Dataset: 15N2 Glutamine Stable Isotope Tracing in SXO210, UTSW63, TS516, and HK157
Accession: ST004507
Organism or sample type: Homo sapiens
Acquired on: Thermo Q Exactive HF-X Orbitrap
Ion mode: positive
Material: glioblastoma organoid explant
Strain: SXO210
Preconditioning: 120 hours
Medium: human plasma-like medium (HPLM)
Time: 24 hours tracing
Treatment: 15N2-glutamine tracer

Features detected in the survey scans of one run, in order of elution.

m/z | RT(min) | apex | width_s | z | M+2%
122.084 | 10.10 | 1.7e5 | 7 | - | -
156.079 | 10.10 | 1.5e5 | 16 | - | -
150.115 | 10.10 | 8.6e4 | 17 | - | -
195.122 | 10.12 | 5.9e4 | 12 | - | -
400.885 | 10.12 | 5.1e4 | 25 | - | -
448.115 | 10.14 | 9.5e4 | 16 | - | -
529.983 | 10.14 | 8.4e4 | 13 | - | -
175.143 | 10.14 | 5.4e4 | 16 | - | -
162.034 | 10.14 | 4.9e4 | 9 | - | -
251.053 | 10.14 | 4.3e4 | 6 | - | -
250.037 | 10.14 | 4.2e4 | 21 | - | -
213.093 | 10.14 | 4.0e4 | 17 | - | -
212.100 | 10.16 | 3.2e5 | 32 | - | -
164.091 | 10.16 | 1.2e5 | 5 | - | -
212.039 | 10.16 | 9.0e4 | 5 | - | -
194.084 | 10.16 | 8.0e4 | 13 | - | -
313.174 | 10.16 | 7.6e4 | 6 | - | -
270.147 | 10.16 | 6.0e4 | 12 | - | -
400.242 | 10.16 | 5.1e4 | 50 | - | -
156.041 | 10.16 | 4.8e4 | 5 | - | -
171.112 | 10.18 | 1.6e6 | 48 | - | -
508.000 | 10.18 | 8.4e5 | 14 | 1 | -
76.076 | 10.18 | 2.2e5 | 32 | - | -
333.167 | 10.18 | 1.6e5 | 16 | - | -
212.152 | 10.18 | 1.4e5 | 28 | - | -
200.058 | 10.18 | 1.1e5 | 13 | - | -
214.098 | 10.18 | 1.1e5 | 13 | - | -
307.583 | 10.18 | 1.0e5 | 7 | - | -
529.970 | 10.18 | 9.9e4 | 8 | - | -
85.041 | 10.18 | 9.8e4 | 6 | - | -
212.104 | 10.18 | 9.4e4 | 9 | - | -
228.089 | 10.18 | 7.9e4 | 12 | - | -
199.038 | 10.18 | 7.7e4 | 69 | - | -
208.990 | 10.18 | 6.8e4 | 29 | - | -
74.071 | 10.18 | 6.5e4 | 15 | - | -
347.333 | 10.18 | 6.3e4 | 21 | - | -
340.079 | 10.18 | 6.0e4 | 8 | - | -
138.066 | 10.18 | 5.6e4 | 36 | - | -
325.051 | 10.18 | 5.5e4 | 6 | - | -
136.022 | 10.18 | 5.2e4 | 10 | - | -
